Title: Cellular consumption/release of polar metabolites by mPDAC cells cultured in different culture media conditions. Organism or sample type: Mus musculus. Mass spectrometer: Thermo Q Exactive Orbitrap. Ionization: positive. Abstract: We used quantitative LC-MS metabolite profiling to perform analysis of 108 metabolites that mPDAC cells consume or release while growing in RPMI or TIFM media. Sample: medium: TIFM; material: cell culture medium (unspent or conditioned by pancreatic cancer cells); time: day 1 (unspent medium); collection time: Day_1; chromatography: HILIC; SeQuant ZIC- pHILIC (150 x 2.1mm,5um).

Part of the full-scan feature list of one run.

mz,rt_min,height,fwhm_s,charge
91.296,1.90,3.9e5,15,-
98.953,1.90,3.7e5,6,-
152.946,1.90,3.6e5,19,-
162.562,1.90,3.6e5,20,-
197.556,1.90,3.5e5,24,-
74.247,1.90,3.5e5,20,-
144.157,1.90,3.5e5,22,-
109.809,1.90,3.2e5,10,-
245.197,1.90,3.1e5,22,-
119.329,1.90,3.1e5,22,-
221.040,1.90,3.0e5,27,-
143.322,1.90,2.7e5,12,-
107.608,1.90,2.7e5,23,-
688.073,1.90,2.7e5,13,-
81.563,1.90,2.7e5,9,-
370.296,1.92,1.0e6,20,-
91.855,1.92,9.6e5,16,-
782.570,1.92,9.3e5,15,1
504.432,1.92,9.3e5,13,-
79.398,1.92,9.0e5,19,-
661.582,1.92,8.3e5,18,-
855.587,1.92,6.9e5,13,-
865.308,1.92,6.2e5,14,-
643.635,1.92,6.2e5,15,-
341.306,1.92,5.8e5,16,-
758.569,1.92,5.7e5,19,-
819.677,1.92,5.6e5,19,-
701.593,1.92,5.6e5,15,-
226.181,1.92,5.6e5,8,-
350.418,1.92,5.0e5,24,-
88.741,1.92,4.7e5,22,-
92.482,1.92,4.7e5,15,-
806.664,1.92,4.6e5,14,-
190.050,1.92,4.5e5,28,-
91.969,1.92,4.3e5,19,-
92.304,1.92,4.1e5,14,-
486.421,1.92,4.0e5,16,-
294.444,1.92,3.9e5,20,-
314.278,1.92,3.7e5,23,-
159.435,1.92,3.7e5,19,-
136.105,1.92,3.5e5,9,-
158.611,1.92,3.2e5,16,-
79.115,1.92,3.0e5,10,-
79.622,1.92,3.0e5,17,-
206.427,1.92,2.9e5,9,-
104.427,1.92,2.8e5,17,-
90.458,1.92,2.6e5,12,-
747.593,1.94,9.1e5,21,1
906.260,1.94,7.2e5,20,-
439.421,1.94,5.6e5,12,-
662.514,1.94,5.6e5,16,-
360.181,1.94,5.4e5,10,-
336.327,1.94,4.7e5,24,-
761.650,1.94,4.6e5,21,-
468.391,1.94,4.5e5,19,-
256.782,1.94,4.1e5,21,-
91.743,1.94,4.1e5,15,-
232.649,1.94,3.9e5,20,-
541.366,1.94,3.9e5,13,-
133.073,1.94,3.7e5,21,-
99.431,1.94,3.1e5,13,-
78.099,1.94,2.7e5,12,-
421.286,1.96,8.8e5,19,-
402.339,1.96,8.6e5,23,-
320.317,1.96,7.8e5,22,-
79.289,1.96,7.7e5,22,-
680.575,1.96,7.1e5,14,-
302.356,1.96,6.9e5,17,-
897.720,1.96,6.7e5,20,-
423.352,1.96,6.5e5,13,-
792.754,1.96,6.2e5,23,-
802.664,1.96,5.4e5,15,-
701.560,1.96,4.5e5,15,-
319.285,1.96,4.4e5,17,-
469.812,1.96,4.3e5,21,-
649.681,1.96,4.0e5,20,-
734.570,1.96,3.9e5,17,-
128.710,1.96,3.9e5,23,-
216.327,1.96,3.7e5,26,-
379.239,1.96,3.1e5,10,-
437.024,1.96,2.8e5,7,-
413.307,1.98,8.0e5,21,-
392.338,1.98,8.0e5,19,-
832.764,1.98,6.6e5,21,-
82.514,1.98,6.0e5,8,-
423.999,1.98,5.1e5,14,-
769.703,1.98,4.0e5,15,-
188.453,1.98,4.0e5,8,-
350.413,1.98,4.0e5,16,-
271.371,1.98,3.5e5,8,-
94.785,1.98,3.5e5,12,-
387.312,1.98,3.4e5,15,-
506.434,1.98,2.5e5,8,-
76.174,2.00,8.5e5,9,-
700.590,2.00,8.2e5,23,-
487.406,2.00,8.0e5,17,-
637.978,2.00,7.0e5,15,-
727.631,2.00,6.8e5,23,-
728.586,2.00,6.6e5,16,-
356.353,2.00,5.3e5,16,-
373.312,2.00,5.2e5,14,-
175.095,2.00,4.3e5,20,-
586.859,2.00,4.1e5,15,-
119.086,2.00,4.1e5,13,-
711.575,2.00,4.0e5,14,-
830.686,2.00,4.0e5,15,-
250.892,2.00,3.8e5,8,-
76.508,2.00,3.1e5,19,-
149.337,2.00,3.0e5,23,-
341.049,2.00,2.8e5,6,-
469.806,2.00,2.6e5,15,-
205.904,2.00,2.4e5,7,-
441.339,2.00,2.3e5,13,-
452.397,2.00,2.3e5,7,-
85.261,2.00,2.1e5,12,-
359.316,2.02,9.4e5,35,-
427.304,2.02,5.8e5,8,-
650.544,2.02,5.0e5,19,-
686.513,2.02,5.0e5,16,-
769.541,2.02,5.0e5,10,-
714.542,2.02,4.5e5,15,-
721.567,2.02,3.7e5,12,-
184.731,2.02,3.6e5,27,-
301.952,2.02,2.5e5,16,-
281.139,2.04,8.9e5,22,-
159.493,2.04,8.7e5,23,-
437.195,2.04,6.7e5,19,-
408.369,2.04,4.4e5,10,-
387.194,2.05,8.2e5,19,-
395.278,2.05,7.7e5,23,-
135.081,2.05,4.8e5,23,-
653.546,2.05,4.6e5,14,-
669.548,2.05,3.8e5,9,-
813.685,2.05,3.6e5,7,-
136.105,2.05,2.6e5,8,-
109.809,2.05,2.1e5,7,-
76.174,2.07,8.4e5,13,-
690.533,2.07,8.3e5,22,-
657.547,2.07,8.1e5,23,-
449.350,2.07,7.6e5,17,1
568.341,2.07,7.2e5,19,1
288.254,2.07,7.1e5,17,-
718.565,2.07,6.7e5,27,-
798.534,2.07,6.3e5,16,-
672.560,2.07,4.2e5,15,-
82.514,2.07,4.0e5,14,-
769.506,2.07,4.0e5,14,-
713.544,2.07,2.7e5,12,-
341.088,2.07,2.0e5,12,-
546.358,2.09,7.4e5,20,-
275.259,2.09,6.8e5,15,-
316.213,2.09,6.4e5,12,-
294.228,2.09,3.6e5,10,-
352.322,2.09,3.0e5,13,-
479.321,2.09,2.9e5,22,-
790.548,2.11,7.3e5,28,-
652.544,2.11,6.8e5,19,-
548.444,2.11,4.7e5,12,-
420.203,2.11,3.9e5,13,-
570.357,2.13,6.0e5,20,1
327.254,2.13,3.4e5,10,-
510.357,2.13,3.3e5,19,-
397.294,2.13,3.0e5,12,-
436.198,2.13,3.0e5,12,-
267.123,2.13,2.6e5,13,-
802.665,2.13,1.8e5,7,-
501.372,2.15,6.5e5,15,-
818.580,2.15,5.6e5,34,-
289.274,2.15,3.8e5,17,-
438.437,2.15,3.4e5,30,-
553.793,2.15,3.4e5,6,-
330.338,2.15,3.1e5,18,-
412.312,2.15,3.1e5,9,-
376.176,2.15,2.6e5,10,-
642.605,2.15,2.3e5,5,-
407.431,2.15,2.2e5,16,-
437.021,2.15,1.7e5,9,-
544.413,2.17,9.2e5,22,-
453.288,2.17,5.3e5,39,-
234.134,2.17,2.6e5,9,-
734.570,2.17,2.4e5,8,-
460.271,2.17,2.2e5,18,-
508.341,2.17,2.1e5,18,-
591.497,2.17,1.7e5,26,-
451.289,2.19,6.8e5,34,-
274.085,2.19,4.9e5,13,-
789.551,2.19,2.9e5,18,-
520.422,2.19,2.9e5,20,-
419.171,2.19,2.2e5,11,-
753.768,2.19,2.2e5,8,-
163.076,2.19,2.1e5,14,-
530.264,2.19,1.8e5,18,-
294.207,2.19,1.8e5,9,-
520.341,2.21,8.5e5,22,-
525.376,2.21,7.0e5,28,-
272.187,2.21,3.0e5,11,-
217.108,2.21,2.8e5,12,-
545.425,2.21,2.3e5,16,-
517.332,2.21,2.3e5,12,-
243.184,2.21,2.3e5,6,-
817.583,2.21,2.2e5,9,-
543.410,2.21,1.7e5,13,-
214.181,2.21,1.6e5,12,-
494.326,2.23,9.9e5,18,1
791.552,2.23,3.2e5,20,-
481.320,2.23,2.4e5,20,-
819.583,2.23,2.3e5,19,-
482.325,2.23,2.2e5,14,-
166.154,2.25,2.4e5,7,-
360.320,2.25,2.1e5,15,-
548.408,2.25,1.7e5,11,-
298.166,2.25,1.7e5,8,-
813.620,2.25,1.6e5,6,-
300.290,2.25,1.3e5,13,-
476.308,2.27,3.2e5,13,-
457.241,2.27,2.5e5,26,-
284.207,2.27,1.7e5,14,-
328.234,2.27,1.7e5,9,-
356.373,2.27,1.5e5,23,-
388.343,2.27,1.0e5,12,-
203.148,2.29,2.1e5,9,-
146.118,2.29,2.0e5,12,-
848.699,2.29,1.1e5,20,-
432.280,2.31,5.8e5,13,-
360.062,2.31,3.7e5,11,-
371.327,2.31,3.1e5,13,-
183.107,2.31,1.8e5,8,-
700.627,2.31,1.6e5,21,-
313.322,2.31,1.4e5,12,-
230.249,2.31,1.3e5,12,-
180.102,2.31,1.1e5,17,-
91.408,2.31,1.1e5,9,-
468.310,2.33,3.4e5,16,-
157.170,2.33,2.8e5,39,-
776.623,2.33,1.6e5,12,-
183.102,2.33,1.3e5,17,-
343.296,2.35,6.2e5,15,1
324.130,2.35,2.9e5,8,-
314.218,2.35,2.8e5,8,-
749.595,2.35,2.1e5,14,-
428.250,2.35,1.7e5,8,-
226.181,2.37,6.8e5,12,-
648.464,2.37,8.9e4,23,-
496.363,2.39,1.9e5,15,-
219.143,2.39,1.8e5,12,-
467.349,2.39,1.4e5,14,-
210.088,2.39,1.4e5,17,-
266.173,2.39,1.2e5,8,-
982.279,2.39,6.8e4,18,-
357.280,2.41,3.0e5,13,-
270.192,2.41,2.2e5,11,-
740.606,2.41,2.1e5,14,1
745.560,2.41,2.1e5,13,1
294.156,2.41,1.8e5,11,-
327.202,2.41,1.6e5,9,-
253.165,2.41,1.5e5,7,-
360.182,2.41,1.3e5,10,-
453.345,2.41,1.0e5,11,-
535.218,2.43,7.3e4,16,-
156.139,2.45,5.7e5,11,-
190.144,2.45,5.4e5,10,-
326.379,2.45,3.9e5,36,-
128.107,2.45,3.3e5,11,-
230.141,2.45,2.0e5,159,-
294.192,2.45,1.2e5,10,-
865.325,2.45,9.8e4,12,-
262.145,2.45,9.3e4,10,-
213.160,2.45,6.7e4,24,-
283.176,2.47,8.7e5,8,1
654.440,2.47,2.4e5,8,-
309.182,2.47,2.0e5,6,-
187.145,2.47,1.8e5,15,-
340.198,2.47,1.7e5,8,-
360.363,2.47,1.6e5,53,-
228.124,2.47,1.5e5,23,-
400.379,2.47,1.5e5,24,-
619.528,2.47,1.5e5,25,-
253.155,2.47,1.4e5,63,-
424.001,2.47,1.2e5,16,-
215.128,2.47,1.2e5,11,-
323.171,2.47,1.2e5,5,-
209.139,2.47,1.1e5,8,-
485.273,2.47,1.1e5,20,-
408.369,2.47,1.0e5,19,-
209.154,2.47,9.6e4,5,-
189.149,2.47,9.4e4,10,-
159.437,2.47,8.8e4,13,-
523.458,2.47,7.3e4,16,-
321.132,2.49,9.0e5,10,1
298.348,2.49,5.8e5,42,1
200.146,2.49,4.2e5,8,-
236.167,2.49,2.9e5,8,-
230.176,2.49,2.0e5,6,-
185.129,2.49,2.0e5,62,-
159.494,2.49,1.7e5,10,-
218.157,2.49,1.7e5,6,-
193.156,2.49,1.4e5,8,-
212.165,2.49,1.2e5,8,-
305.158,2.49,1.2e5,8,-
198.113,2.49,9.8e4,26,-
280.176,2.49,9.3e4,7,-
159.113,2.49,8.8e4,17,-
320.207,2.49,8.5e4,6,-
395.357,2.49,7.0e4,10,-
430.390,2.49,6.7e4,29,-
165.114,2.51,5.0e5,10,-
456.447,2.51,4.0e5,32,-
205.147,2.51,3.3e5,7,-
302.197,2.51,3.3e5,8,-
261.131,2.51,2.6e5,7,-
340.260,2.51,2.5e5,8,-
683.544,2.51,2.4e5,21,1
320.366,2.51,2.3e5,22,-
177.113,2.51,2.1e5,10,-
173.129,2.51,2.1e5,6,-
121.097,2.51,2.1e5,6,-
218.139,2.51,1.8e5,8,-
306.182,2.51,1.8e5,23,-
202.087,2.51,1.7e5,5,-
201.160,2.51,1.6e5,13,-
354.141,2.51,1.4e5,5,-
201.113,2.51,1.3e5,13,-
296.171,2.51,1.2e5,11,-
396.281,2.51,1.1e5,11,-
266.124,2.51,1.0e5,6,-
455.444,2.51,9.6e4,6,-
240.171,2.51,9.5e4,16,-
374.172,2.51,9.3e4,12,-
342.203,2.51,9.2e4,29,-
340.349,2.51,6.8e4,31,-
213.099,2.53,8.9e5,51,-
261.122,2.53,8.0e5,16,1
184.061,2.53,5.4e5,11,-
280.166,2.53,4.7e5,12,1
302.148,2.53,2.8e5,8,-
130.087,2.53,2.4e5,30,-
266.197,2.53,2.3e5,11,-
133.086,2.53,2.2e5,10,-
279.145,2.53,2.1e5,6,-
127.087,2.53,1.9e5,39,-
158.082,2.53,1.8e5,18,-
712.579,2.53,1.4e5,18,-
186.113,2.53,1.3e5,11,-
246.171,2.53,1.2e5,21,-
174.909,2.53,9.3e4,8,-
176.107,2.53,8.0e4,6,-
402.213,2.53,7.6e4,7,-
166.050,2.53,7.4e4,14,-
244.119,2.53,7.2e4,27,-
381.298,2.55,9.8e5,24,1
194.085,2.55,8.6e5,44,-
214.091,2.55,5.2e5,37,-
174.113,2.55,2.3e5,13,-
148.097,2.55,1.4e5,48,-
217.105,2.55,1.3e5,11,-
228.077,2.55,9.1e4,11,-
245.139,2.55,6.8e4,5,-
149.119,2.57,2.1e5,13,-
169.134,2.57,2.0e5,31,-
100.076,2.57,1.2e5,17,-
587.341,2.57,9.1e4,10,-
89.071,2.57,8.7e4,39,-
378.073,2.57,6.0e4,7,-
201.088,2.57,5.8e4,31,-
86.060,2.59,1.7e5,50,-
114.092,2.61,4.7e5,14,-
113.071,2.61,2.9e5,49,-
204.124,2.61,1.8e5,17,-
164.067,2.61,9.3e4,37,-
225.124,2.61,8.2e4,16,-
129.103,2.61,8.1e4,50,-
189.124,2.61,7.9e4,27,-
298.091,2.61,7.1e4,10,-
615.372,2.61,6.3e4,10,-
117.066,2.61,5.0e4,56,-
213.114,2.61,4.4e4,7,-
227.176,2.63,2.9e5,17,-
491.138,2.63,1.9e5,8,-
214.159,2.63,8.2e4,13,-
213.124,2.63,8.0e4,28,-
273.038,2.63,7.9e4,13,-
159.492,2.63,7.7e4,8,-
82.048,2.63,6.2e4,57,-
242.285,2.63,5.4e4,29,-
199.108,2.63,4.9e4,41,-
136.097,2.63,4.1e4,41,-
332.332,2.65,7.4e5,77,-
152.111,2.65,5.6e5,18,-
188.121,2.65,3.0e5,14,-
335.358,2.65,1.9e5,31,-
150.113,2.65,9.7e4,45,-
195.088,2.65,7.1e4,36,-
245.150,2.65,5.9e4,39,-
620.532,2.65,5.5e4,10,-
132.066,2.65,5.3e4,29,-
193.095,2.65,4.8e4,22,-
187.108,2.65,4.3e4,10,-
106.077,2.65,4.2e4,12,-
190.128,2.67,3.6e5,18,-
188.129,2.67,1.1e5,42,-
